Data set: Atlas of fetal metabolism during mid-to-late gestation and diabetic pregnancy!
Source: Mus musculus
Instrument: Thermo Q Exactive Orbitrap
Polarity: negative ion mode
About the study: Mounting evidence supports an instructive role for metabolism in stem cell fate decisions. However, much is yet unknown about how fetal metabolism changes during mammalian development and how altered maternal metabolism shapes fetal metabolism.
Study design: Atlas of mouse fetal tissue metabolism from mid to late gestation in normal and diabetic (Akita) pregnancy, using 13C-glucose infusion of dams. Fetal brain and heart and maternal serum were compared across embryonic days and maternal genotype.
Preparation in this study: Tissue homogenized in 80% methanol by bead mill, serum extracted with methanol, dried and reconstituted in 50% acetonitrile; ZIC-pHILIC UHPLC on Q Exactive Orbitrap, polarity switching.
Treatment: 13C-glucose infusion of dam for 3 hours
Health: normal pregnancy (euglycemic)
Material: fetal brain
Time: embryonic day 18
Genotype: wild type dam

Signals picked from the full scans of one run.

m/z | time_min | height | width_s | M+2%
361.258 | 22.94 | 2.1e4 | 20 | -
207.010 | 22.94 | 1.9e4 | 23 | -
428.871 | 22.94 | 1.9e4 | 14 | -
430.869 | 22.94 | 1.8e4 | 17 | -
148.951 | 22.94 | 1.6e4 | 20 | -
276.195 | 22.94 | 1.6e4 | 17 | -
272.882 | 22.94 | 1.6e4 | 30 | -
308.056 | 22.94 | 1.5e4 | 55 | -
253.143 | 22.94 | 1.3e4 | 23 | -
257.238 | 22.94 | 9.6e3 | 254 | -
235.180 | 22.99 | 9.7e4 | 23 | -
232.923 | 22.99 | 3.5e4 | 37 | -
174.953 | 22.99 | 2.9e4 | 30 | -
247.180 | 22.99 | 2.8e4 | 20 | -
105.934 | 22.99 | 2.5e4 | 34 | -
160.075 | 22.99 | 2.4e4 | 17 | -
248.164 | 22.99 | 1.8e4 | 17 | -
194.938 | 22.99 | 1.7e4 | 66 | -
236.164 | 22.99 | 1.6e4 | 20 | -
278.186 | 22.99 | 1.6e4 | 17 | -
329.286 | 22.99 | 1.5e4 | 20 | -
195.101 | 22.99 | 1.3e4 | 23 | -
355.999 | 22.99 | 1.1e4 | 44 | -
444.196 | 22.99 | 1.1e4 | 34 | -
107.932 | 22.99 | 9.0e3 | 20 | -
72.992 | 22.99 | 8.9e3 | 201 | -
205.158 | 23.05 | 4.1e4 | 24 | -
248.972 | 23.05 | 3.6e4 | 20 | -
182.898 | 23.05 | 3.5e4 | 10 | -
123.900 | 23.05 | 3.0e4 | 52 | -
133.064 | 23.05 | 2.1e4 | 23 | -
336.325 | 23.05 | 1.7e4 | 20 | -
208.933 | 23.05 | 1.7e4 | 52 | -
176.842 | 23.05 | 1.2e4 | 13 | -
133.012 | 23.05 | 1.0e4 | 132 | -
99.005 | 23.05 | 1.0e4 | 104 | -
393.955 | 23.05 | 9.2e3 | 34 | -
184.994 | 23.05 | 8.2e3 | 20 | -
163.111 | 23.11 | 3.0e4 | 10 | -
167.117 | 23.11 | 2.9e4 | 27 | -
116.933 | 23.11 | 2.8e4 | 121 | -
233.190 | 23.11 | 2.7e4 | 20 | -
158.910 | 23.11 | 2.0e4 | 24 | -
160.910 | 23.11 | 1.7e4 | 24 | -
175.023 | 23.11 | 1.2e4 | 110 | -
136.039 | 23.11 | 1.1e4 | 201 | -
290.901 | 23.11 | 1.1e4 | 81 | -
167.081 | 23.11 | 9.9e3 | 17 | -
235.952 | 23.16 | 3.4e4 | 38 | -
224.929 | 23.16 | 2.1e4 | 110 | -
125.898 | 23.16 | 1.1e4 | 45 | -
183.027 | 23.22 | 4.0e4 | 27 | -
120.044 | 23.22 | 2.4e4 | 34 | -
221.117 | 23.22 | 9.2e3 | 164 | -
226.924 | 23.22 | 8.2e3 | 28 | -
156.011 | 23.22 | 8.0e3 | 89 | -
182.896 | 23.28 | 4.3e4 | 17 | -
167.052 | 23.28 | 2.0e4 | 51 | -
192.021 | 23.28 | 8.4e3 | 52 | -
411.088 | 23.33 | 2.5e4 | 74 | -
184.987 | 23.33 | 2.0e4 | 116 | -
126.903 | 23.33 | 1.0e4 | 96 | -
182.954 | 23.39 | 6.8e4 | 100 | -
184.951 | 23.39 | 2.2e4 | 63 | -
358.879 | 23.39 | 1.2e4 | 132 | -
200.910 | 23.45 | 1.6e4 | 125 | -
166.045 | 23.45 | 1.6e4 | 63 | -
287.991 | 23.45 | 1.0e4 | 92 | -
243.086 | 23.45 | 8.4e3 | 49 | -
320.060 | 23.45 | 8.0e3 | 22 | -
182.986 | 23.51 | 6.3e4 | 45 | -
182.898 | 23.51 | 4.7e4 | 40 | -
165.996 | 23.51 | 1.2e4 | 85 | -
186.516 | 23.51 | 1.2e4 | 143 | -
94.954 | 23.51 | 1.1e4 | 103 | -
114.935 | 23.57 | 5.2e4 | 139 | -
183.029 | 23.57 | 4.6e4 | 25 | -
184.936 | 23.63 | 7.4e4 | 164 | -
106.942 | 23.63 | 2.4e4 | 25 | -
278.247 | 23.63 | 8.6e3 | 72 | -
186.932 | 23.69 | 3.1e4 | 107 | -
306.075 | 23.69 | 1.6e4 | 160 | -
174.076 | 23.69 | 8.1e3 | 54 | -
396.024 | 23.81 | 4.6e4 | 153 | 42
182.978 | 23.81 | 2.2e4 | 50 | -
103.918 | 23.81 | 2.0e4 | 22 | -
259.919 | 23.81 | 1.4e4 | 171 | -
94.969 | 23.81 | 1.2e4 | 180 | -
96.991 | 23.81 | 8.6e3 | 115 | -
182.955 | 23.87 | 7.4e4 | 108 | -
141.018 | 23.87 | 9.6e3 | 303 | -
124.006 | 23.93 | 2.8e4 | 111 | -
167.052 | 23.93 | 2.2e4 | 54 | -
182.945 | 23.93 | 1.9e4 | 22 | -
109.940 | 23.93 | 1.6e4 | 108 | -
135.961 | 23.93 | 8.0e3 | 90 | -
166.038 | 23.93 | 8.0e3 | 25 | -
139.936 | 23.99 | 5.5e4 | 128 | -
374.042 | 23.99 | 2.4e4 | 104 | -
141.936 | 23.99 | 1.6e4 | 121 | -
166.078 | 23.99 | 1.6e4 | 47 | -
136.940 | 23.99 | 1.3e4 | 100 | -
132.028 | 23.99 | 1.1e4 | 267 | -
260.917 | 23.99 | 8.1e3 | 80 | -
258.920 | 24.05 | 6.7e4 | 202 | -
275.934 | 24.05 | 1.9e4 | 174 | -
277.930 | 24.05 | 1.2e4 | 153 | -
94.976 | 24.05 | 9.9e3 | 74 | -
201.111 | 24.05 | 9.6e3 | 99 | -
154.049 | 24.05 | 8.6e3 | 57 | -
373.979 | 24.05 | 8.1e3 | 58 | -
139.005 | 24.11 | 3.7e4 | 138 | -
380.903 | 24.11 | 1.6e4 | 115 | -
99.007 | 24.11 | 1.2e4 | 133 | -
411.998 | 24.11 | 1.0e4 | 54 | -
146.986 | 24.11 | 8.8e3 | 97 | -
376.037 | 24.18 | 9.3e3 | 97 | -
360.886 | 24.18 | 9.0e3 | 107 | -
182.937 | 24.24 | 5.8e4 | 94 | -
267.231 | 24.24 | 9.3e3 | 22 | -
279.231 | 24.24 | 9.2e3 | 254 | -
336.897 | 24.30 | 3.4e4 | 132 | -
257.923 | 24.30 | 2.1e4 | 188 | -
314.024 | 24.30 | 1.4e4 | 112 | -
440.870 | 24.30 | 9.9e3 | 80 | -
137.026 | 24.30 | 9.1e3 | 126 | -
276.930 | 24.36 | 5.8e4 | 192 | -
88.047 | 24.36 | 1.1e4 | 206 | -
94.969 | 24.36 | 9.6e3 | 51 | -
111.936 | 24.36 | 9.0e3 | 72 | -
164.950 | 24.36 | 8.4e3 | 73 | -
282.279 | 24.36 | 8.1e3 | 96 | -
106.039 | 24.42 | 5.7e4 | 18 | -
197.956 | 24.42 | 3.1e4 | 230 | -
241.963 | 24.42 | 1.1e4 | 146 | -
132.965 | 24.42 | 1.0e4 | 260 | -
136.039 | 24.42 | 9.8e3 | 125 | -
236.909 | 24.48 | 1.2e4 | 83 | -
187.132 | 24.48 | 1.1e4 | 206 | -
258.112 | 24.48 | 1.0e4 | 86 | -
448.210 | 24.48 | 8.7e3 | 73 | -
309.170 | 24.54 | 9.2e3 | 86 | -
278.927 | 24.54 | 8.1e3 | 33 | -
167.052 | 24.60 | 2.0e4 | 57 | -
184.893 | 24.60 | 1.9e4 | 122 | -
242.960 | 24.60 | 1.8e4 | 129 | -
292.191 | 24.60 | 1.1e4 | 62 | -
379.907 | 24.60 | 9.8e3 | 57 | -
264.942 | 24.60 | 9.6e3 | 149 | -
182.954 | 24.66 | 7.3e4 | 104 | -
470.006 | 24.66 | 2.0e4 | 195 | -
104.998 | 24.66 | 1.3e4 | 201 | -
302.926 | 24.66 | 1.3e4 | 143 | -
112.002 | 24.66 | 1.1e4 | 455 | -
182.944 | 24.72 | 2.5e4 | 101 | -
182.978 | 24.72 | 2.4e4 | 54 | -
248.580 | 24.72 | 1.3e4 | 230 | -
409.044 | 24.72 | 9.0e3 | 135 | -
200.950 | 24.72 | 8.7e3 | 74 | -
166.038 | 24.72 | 8.1e3 | 120 | -
335.900 | 24.78 | 9.7e3 | 94 | -
198.075 | 24.78 | 8.4e3 | 50 | -
298.128 | 24.90 | 9.7e3 | 22 | -
488.874 | 24.90 | 8.8e3 | 82 | -
163.986 | 24.96 | 1.4e4 | 168 | -
299.912 | 24.96 | 1.2e4 | 202 | -
294.178 | 24.96 | 9.3e3 | 114 | -
181.085 | 24.96 | 8.4e3 | 140 | -
110.059 | 24.96 | 8.4e3 | 118 | -
253.143 | 24.96 | 8.0e3 | 56 | -
164.982 | 25.02 | 3.1e4 | 174 | -
166.060 | 25.02 | 2.0e4 | 46 | -
414.011 | 25.02 | 8.9e3 | 129 | -
166.029 | 25.08 | 2.1e4 | 108 | -
166.078 | 25.08 | 1.8e4 | 32 | -
184.989 | 25.08 | 1.6e4 | 21 | -
182.935 | 25.14 | 6.6e4 | 46 | -
288.120 | 25.14 | 9.0e3 | 128 | -
153.090 | 25.14 | 8.9e3 | 50 | -
181.060 | 25.14 | 8.7e3 | 39 | -
87.018 | 25.14 | 8.6e3 | 28 | -
208.041 | 25.19 | 8.7e3 | 25 | -
184.926 | 25.19 | 8.1e3 | 25 | -
94.991 | 25.25 | 3.5e4 | 87 | -
86.031 | 25.25 | 8.9e3 | 57 | -
182.994 | 25.31 | 2.8e4 | 28 | -
184.987 | 25.31 | 2.2e4 | 39 | -
166.045 | 25.37 | 2.0e4 | 136 | -
184.967 | 25.43 | 5.0e4 | 21 | -
83.023 | 25.43 | 8.3e3 | 67 | -
183.028 | 25.49 | 5.8e4 | 35 | -
95.004 | 25.49 | 8.2e3 | 21 | -
166.075 | 25.55 | 2.1e4 | 39 | -
312.144 | 25.55 | 9.9e3 | 63 | -
454.173 | 25.55 | 9.1e3 | 95 | -
123.018 | 25.55 | 8.3e3 | 24 | -
167.052 | 25.61 | 1.9e4 | 28 | -
137.989 | 25.61 | 8.9e3 | 117 | -
97.028 | 25.61 | 8.1e3 | 82 | -
408.167 | 25.66 | 1.0e4 | 116 | -
